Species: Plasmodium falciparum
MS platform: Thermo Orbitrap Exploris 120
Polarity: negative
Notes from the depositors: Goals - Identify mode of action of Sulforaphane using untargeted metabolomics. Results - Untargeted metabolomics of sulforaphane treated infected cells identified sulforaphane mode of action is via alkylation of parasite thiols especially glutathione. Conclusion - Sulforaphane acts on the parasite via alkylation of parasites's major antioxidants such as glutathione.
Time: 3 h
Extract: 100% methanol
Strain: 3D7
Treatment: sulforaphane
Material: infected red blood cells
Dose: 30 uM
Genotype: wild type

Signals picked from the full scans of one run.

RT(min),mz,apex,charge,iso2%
7.00,167.058,8.0e4,-,-
7.00,583.275,7.7e4,-,-
7.01,702.395,1.8e5,-,-
7.01,927.560,1.3e5,1,-
7.03,652.339,2.4e5,-,-
7.04,200.002,2.2e5,-,-
7.04,295.182,6.7e4,-,-
7.06,169.098,1.6e5,-,-
7.07,592.347,1.4e5,-,-
7.07,344.183,7.1e4,-,-
7.09,164.035,1.6e5,-,-
7.09,653.343,7.6e4,-,-
7.09,206.047,6.7e4,-,-
7.10,195.033,5.9e5,1,-
7.10,341.146,2.8e5,-,-
7.10,283.256,8.2e4,-,-
7.10,775.474,6.6e4,-,-
7.12,569.265,4.5e5,1,-
7.12,300.135,1.9e5,-,-
7.12,795.434,1.0e5,1,-
7.12,773.486,6.6e4,-,-
7.13,703.407,1.3e5,-,-
7.13,107.934,1.2e5,-,-
7.15,499.252,3.3e5,1,-
7.15,547.317,2.9e5,-,-
7.15,359.125,2.2e5,-,-
7.15,673.367,9.3e4,-,-
7.15,462.246,8.4e4,-,-
7.15,664.430,7.1e4,-,-
7.16,591.344,4.6e5,-,-
7.16,725.327,7.6e4,2,-
7.18,130.051,1.3e5,-,-
7.18,120.012,1.2e5,-,-
7.18,817.512,1.1e5,-,-
7.18,168.050,8.6e4,-,-
7.19,99.009,6.7e4,-,-
7.21,297.041,2.7e5,-,-
7.22,412.220,4.0e5,1,-
7.22,308.057,8.9e4,-,-
7.24,377.142,1.0e5,-,-
7.24,583.252,6.6e4,-,-
7.27,185.082,3.4e5,-,-
7.30,650.319,8.9e4,-,-
7.32,132.868,9.4e4,-,-
7.32,548.322,7.7e4,-,-
7.32,732.529,6.7e4,-,-
7.33,649.411,1.0e5,-,-
7.35,116.929,1.6e5,-,-
7.35,251.059,6.6e4,-,-
7.38,185.106,1.2e5,-,-
7.38,616.339,1.0e5,-,-
7.38,253.131,7.6e4,-,-
7.39,173.093,1.1e5,-,-
7.39,134.047,7.5e4,-,-
7.41,139.007,8.3e4,-,-
7.42,283.256,7.0e4,-,-
7.44,76.715,1.5e5,-,-
7.47,789.481,1.1e5,-,-
7.47,580.285,7.2e4,-,-
7.47,365.154,7.0e4,-,-
7.50,165.041,2.5e5,-,-
7.50,341.183,1.6e5,1,-
7.50,299.202,7.8e4,-,-
7.50,421.220,7.6e4,-,-
7.50,164.002,7.2e4,-,-
7.51,609.318,7.7e5,1,-
7.51,579.282,1.3e5,-,-
7.51,110.976,1.2e5,-,-
7.51,328.045,1.1e5,-,-
7.51,996.670,8.8e4,-,-
7.51,689.466,6.8e4,-,-
7.53,547.733,4.3e5,2,-
7.53,411.057,1.6e5,-,-
7.53,491.229,7.1e4,-,-
7.54,275.047,9.2e4,-,-
7.54,205.832,8.9e4,-,-
7.54,479.204,7.6e4,-,-
7.56,364.820,7.3e4,-,-
7.57,259.073,4.1e5,-,-
7.57,708.260,6.9e4,-,-
7.59,917.602,4.4e5,1,-
7.59,719.402,8.2e4,-,-
7.60,237.083,2.6e5,-,-
7.60,160.061,1.1e5,-,-
7.63,377.135,7.4e4,-,-
7.65,187.072,6.9e4,-,-
7.66,101.734,1.1e5,-,-
7.66,530.239,9.1e4,-,-
7.66,283.256,7.1e4,-,-
7.68,455.182,4.0e5,1,-
7.68,703.407,2.5e5,-,-
7.68,217.083,2.2e5,-,-
7.68,252.074,6.8e4,-,-
7.71,489.170,1.5e5,-,-
7.71,93.020,7.8e4,-,-
7.73,692.437,1.2e5,-,-
7.73,203.834,8.6e4,-,-
7.73,704.411,8.6e4,-,-
7.73,655.277,7.1e4,-,-
7.73,524.177,6.7e4,-,-
7.74,76.604,7.0e5,-,-
7.74,243.062,8.6e4,-,-
7.76,237.104,9.5e4,-,-
7.77,573.167,7.4e4,-,-
7.77,111.020,7.3e4,-,-
7.79,623.333,7.4e5,-,-
7.79,481.161,4.6e5,1,-
7.79,72.588,1.4e5,-,-
7.79,237.076,8.0e4,-,-
7.79,93.020,6.9e4,-,-
7.80,450.175,1.5e5,-,-
7.80,95.980,6.6e4,-,-
7.82,531.275,2.2e5,-,-
7.83,449.183,2.9e5,1,-
7.83,91.030,1.3e5,-,-
7.86,513.146,1.9e5,-,-
7.86,532.278,7.3e4,-,-
7.88,686.278,1.5e5,-,-
7.88,207.906,1.1e5,-,-
7.89,624.337,2.6e5,-,-
7.89,205.909,1.4e5,-,-
7.89,297.047,1.3e5,-,-
7.89,925.380,8.0e4,-,-
7.89,549.155,7.3e4,-,-
7.89,270.252,7.2e4,-,-
7.91,555.224,7.4e4,-,-
7.91,254.067,6.8e4,-,-
7.92,498.176,1.8e5,-,-
7.92,529.299,9.6e4,-,-
7.94,735.272,2.7e5,-,-
7.94,317.125,9.2e4,-,-
7.95,186.045,1.7e5,-,-
7.95,515.283,1.4e5,-,-
7.95,544.175,1.2e5,-,-
7.95,221.012,1.1e5,-,-
7.95,469.196,8.2e4,-,-
7.97,499.168,1.0e5,-,-
7.97,199.134,7.5e4,-,-
7.98,187.042,7.2e5,1,-
7.98,335.068,5.4e5,-,-
7.98,761.459,2.0e5,1,-
7.98,482.073,1.3e5,-,-
7.98,93.001,9.3e4,-,-
7.98,512.203,7.7e4,-,-
7.98,92.025,6.5e4,-,-
8.00,373.130,1.8e5,-,-
8.00,93.020,7.2e4,-,-
8.02,736.274,1.0e5,-,-
8.02,438.236,9.0e4,-,-
8.03,247.093,6.0e5,-,-
8.03,924.377,2.1e5,-,-
8.06,76.604,7.2e5,-,-
8.06,82.954,5.4e5,-,-
8.06,171.139,1.8e5,-,-
8.06,103.999,1.6e5,-,-
8.06,321.053,8.4e4,-,-
8.06,453.210,7.4e4,-,-
8.08,84.951,1.8e5,-,-
8.08,96.009,1.6e5,-,-
8.09,368.095,9.4e4,-,-
8.09,580.372,9.0e4,-,-
8.09,237.061,8.1e4,-,-
8.11,692.437,1.4e5,-,-
8.11,227.961,9.3e4,-,-
8.11,127.897,8.6e4,-,-
8.11,213.186,7.2e4,-,-
8.12,280.236,1.3e5,-,-
8.12,237.115,1.1e5,-,-
8.14,89.022,1.1e5,-,-
8.15,267.233,9.2e4,-,-
8.17,305.249,9.2e4,-,-
8.17,763.370,8.9e4,-,-
8.17,199.145,8.8e4,-,-
8.17,479.192,8.8e4,-,-
8.18,76.604,7.6e5,-,-
8.18,692.427,2.7e5,-,-
8.18,134.865,8.7e4,-,-
8.18,311.296,7.3e4,-,-
8.18,201.113,7.1e4,-,-
8.20,237.068,2.3e5,-,-
8.20,237.117,1.1e5,-,-
8.20,93.020,7.9e4,-,-
8.21,79.958,2.0e5,-,-
8.21,464.263,1.0e5,-,-
8.21,678.306,7.4e4,-,-
8.23,91.040,4.4e5,-,-
8.23,689.458,9.9e4,-,-
8.23,366.134,7.8e4,-,-
8.23,112.052,7.2e4,-,-
8.24,79.958,1.3e5,-,-
8.24,199.134,9.0e4,-,-
8.24,240.084,8.4e4,-,-
8.26,655.298,1.7e5,1,-
8.26,479.182,9.1e4,-,-
8.27,237.101,7.0e5,1,-
8.27,299.092,5.6e5,-,-
8.27,715.284,2.1e5,1,-
8.27,91.030,1.2e5,-,-
8.27,191.020,1.2e5,-,-
8.27,521.204,7.3e4,-,-
8.29,237.078,3.3e5,-,-
8.29,417.199,2.9e5,-,-
8.29,79.957,2.9e5,-,-
8.29,237.075,2.2e5,-,-
8.29,692.438,1.3e5,-,-
8.29,132.868,1.1e5,-,-
8.29,954.388,9.3e4,-,-
8.30,237.104,6.0e5,-,-
8.30,333.080,6.6e4,-,-
8.32,714.292,4.4e5,-,-
8.32,125.900,1.7e5,-,-
8.32,475.219,1.0e5,-,-
8.32,283.228,6.8e4,-,-
8.33,237.108,3.0e5,-,-
8.35,475.213,2.0e5,-,-
8.35,91.030,1.1e5,-,-
8.35,300.095,1.1e5,-,-
8.36,270.252,7.1e4,-,-
8.36,103.040,6.7e4,-,-
8.38,463.260,3.6e5,-,-
8.38,267.065,1.4e5,-,-
8.40,260.133,9.4e4,-,-
8.40,478.199,7.4e4,-,-
8.43,611.272,1.5e5,-,-
8.43,442.169,1.1e5,-,-
8.43,689.459,8.5e4,-,-
8.44,497.229,6.8e5,1,-
8.44,76.715,3.0e5,-,-
8.44,689.388,1.1e5,-,-
8.46,637.349,1.4e5,1,-
8.46,925.380,7.7e4,-,-
8.47,259.130,7.1e5,-,-
8.47,237.085,6.5e5,-,-
8.47,441.166,6.1e5,-,-
8.47,80.965,5.1e5,-,-
8.47,352.064,1.3e5,-,-
8.47,689.467,1.3e5,-,-
8.47,185.075,9.6e4,-,-
8.47,155.010,8.4e4,-,-
8.47,532.278,6.8e4,-,-
8.49,337.017,2.8e5,-,-
8.49,471.177,1.4e5,-,-
8.49,373.173,1.1e5,-,-
8.49,570.245,6.7e4,-,-
8.50,686.278,1.4e5,1,-
8.50,499.100,1.1e5,-,-
8.50,512.203,9.5e4,-,-
8.50,529.299,7.1e4,-,-
8.50,93.020,6.8e4,-,-
8.52,735.273,2.7e5,1,-
8.52,384.144,2.4e5,-,-
8.52,305.081,7.3e4,-,-
8.53,203.067,1.5e5,-,-
8.53,721.204,1.2e5,-,-
8.53,544.175,1.2e5,-,-
8.53,505.172,8.2e4,-,-
8.53,524.177,6.8e4,-,-
8.55,267.073,2.3e5,-,-
8.55,98.025,1.3e5,-,-
8.55,592.270,1.1e5,-,-
8.55,283.256,7.9e4,-,-
8.55,708.261,7.3e4,-,-
8.55,275.047,6.8e4,-,-
8.56,259.073,4.7e5,1,-
8.56,74.025,1.6e5,-,-
8.56,534.235,1.5e5,1,-
8.56,423.093,1.2e5,-,-
8.56,450.175,1.2e5,-,-
8.56,101.734,1.1e5,-,-
8.56,265.050,7.9e4,-,-
8.58,411.057,1.9e5,-,-
8.58,116.035,1.7e5,-,-
8.58,426.135,1.0e5,-,-
8.59,784.150,2.5e5,1,-
8.59,190.583,7.1e4,-,-
8.61,292.203,1.9e5,-,-
8.61,483.213,7.8e4,-,-
8.61,766.540,7.7e4,-,-
8.62,226.164,5.0e5,-,-
8.62,164.035,1.6e5,-,-
8.62,296.136,1.1e5,-,-
8.64,404.155,9.5e4,-,-
8.64,718.488,7.5e4,-,-
8.64,593.261,6.6e4,-,-
8.65,453.336,1.9e5,-,-
8.65,316.151,1.0e5,-,-
8.65,93.020,6.6e4,-,-
8.67,714.478,2.6e5,-,-
8.67,399.250,1.9e5,-,-
8.68,598.382,2.7e5,1,-
8.68,131.091,2.0e5,-,-
8.68,293.196,6.6e4,-,-
8.70,611.402,1.2e5,1,-
8.70,691.423,1.1e5,-,-
8.70,531.255,8.4e4,-,-
8.70,82.030,6.9e4,-,-
8.71,715.470,2.0e5,1,-
8.71,126.020,1.9e5,-,-
8.71,717.485,1.8e5,-,-
8.71,577.771,1.0e5,-,-
8.71,761.513,7.7e4,-,-
8.71,533.253,7.7e4,-,-
8.71,139.007,7.2e4,-,-
8.71,618.391,7.1e4,-,-
8.73,144.030,3.2e5,-,-
8.73,245.114,1.5e5,-,-
8.73,82.616,1.0e5,-,-
8.73,168.050,1.0e5,-,-
8.73,225.099,8.5e4,-,-
8.73,306.219,8.5e4,-,-
8.73,75.278,6.9e4,-,-
8.73,234.081,6.9e4,-,-
8.73,147.030,6.9e4,-,-
8.73,357.141,6.6e4,-,-
8.73,811.533,6.6e4,1,-
8.74,81.059,1.6e5,-,-
8.74,227.104,1.1e5,-,-
8.74,503.352,7.4e4,-,-
8.74,473.311,7.2e4,-,-
8.76,372.222,3.6e5,-,-
8.76,437.168,3.3e5,-,-
8.76,170.997,1.4e5,-,-
8.76,970.708,1.3e5,-,-
8.76,172.958,6.9e4,-,-
8.78,956.692,2.2e5,-,-
8.78,377.142,1.9e5,-,-
8.78,308.057,1.9e5,-,-
8.78,589.328,1.3e5,-,-
8.78,596.367,1.3e5,1,-
8.78,353.158,1.2e5,-,-
8.78,745.514,1.2e5,-,-
8.78,771.568,1.1e5,-,-
8.78,206.047,1.1e5,-,-
8.78,127.076,1.0e5,-,-
8.78,663.426,1.0e5,-,-
8.78,167.058,1.0e5,-,-
8.78,549.305,9.1e4,-,-
8.78,368.095,7.2e4,-,-
8.78,836.542,6.8e4,-,-
8.79,233.078,6.5e5,-,-
8.79,116.929,3.4e5,-,-
8.79,143.916,1.2e5,-,-
8.79,363.120,7.1e4,-,-
8.79,261.138,7.0e4,-,-
8.81,623.403,2.9e5,1,-
8.81,238.128,6.6e4,-,-
8.82,194.906,1.9e5,-,-
8.82,795.434,1.9e5,1,-
8.82,189.088,1.1e5,-,-
8.82,489.312,8.7e4,-,-
8.82,587.231,7.8e4,-,-
8.82,957.695,6.8e4,-,-
8.84,591.344,4.2e5,1,-
8.84,637.430,9.6e4,1,-
8.84,759.560,9.6e4,-,-
8.84,438.171,7.6e4,-,-
8.84,817.512,7.3e4,-,-
8.85,713.474,6.2e5,-,-
8.85,490.306,3.0e5,-,-
8.85,279.099,1.2e5,-,-
8.85,729.343,9.5e4,-,-
8.85,983.720,9.5e4,-,-
8.85,677.443,8.6e4,-,-
8.85,667.440,7.0e4,-,-
8.87,955.689,3.2e5,-,-
8.87,969.705,2.1e5,-,-
8.87,513.211,2.1e5,1,-
8.87,232.083,1.7e5,-,-
8.87,423.152,1.3e5,1,-
8.87,548.312,9.0e4,-,-
8.88,185.093,7.3e5,1,-
8.90,445.699,1.3e5,2,-
8.90,184.061,8.5e4,-,-
8.90,501.231,7.6e4,-,-
8.91,152.535,3.7e5,-,-
8.91,148.044,3.5e5,-,-
8.91,892.406,2.5e5,1,-
8.91,716.175,1.5e5,1,-
8.91,506.091,8.8e4,-,-
8.91,283.256,7.5e4,-,-
8.93,721.204,2.0e5,1,-
8.93,534.197,1.9e5,-,-
8.93,179.056,1.5e5,-,-
8.93,610.338,8.0e4,-,-
8.94,581.082,3.9e5,1,-
8.94,74.991,1.5e5,-,-
8.94,816.259,1.0e5,1,-
8.94,426.083,8.9e4,-,-
8.96,514.349,1.2e5,-,-
8.97,990.202,1.6e5,-,-
8.97,789.328,6.6e4,-,-
8.99,91.030,1.3e5,-,-
9.00,417.163,1.9e5,1,-
9.00,191.020,1.1e5,-,-
9.00,762.299,7.8e4,-,-
9.03,483.123,2.6e5,-,-
9.03,487.095,2.4e5,-,-
9.03,444.210,1.3e5,-,-
9.05,153.036,1.8e5,-,-
9.05,107.470,1.5e5,-,-
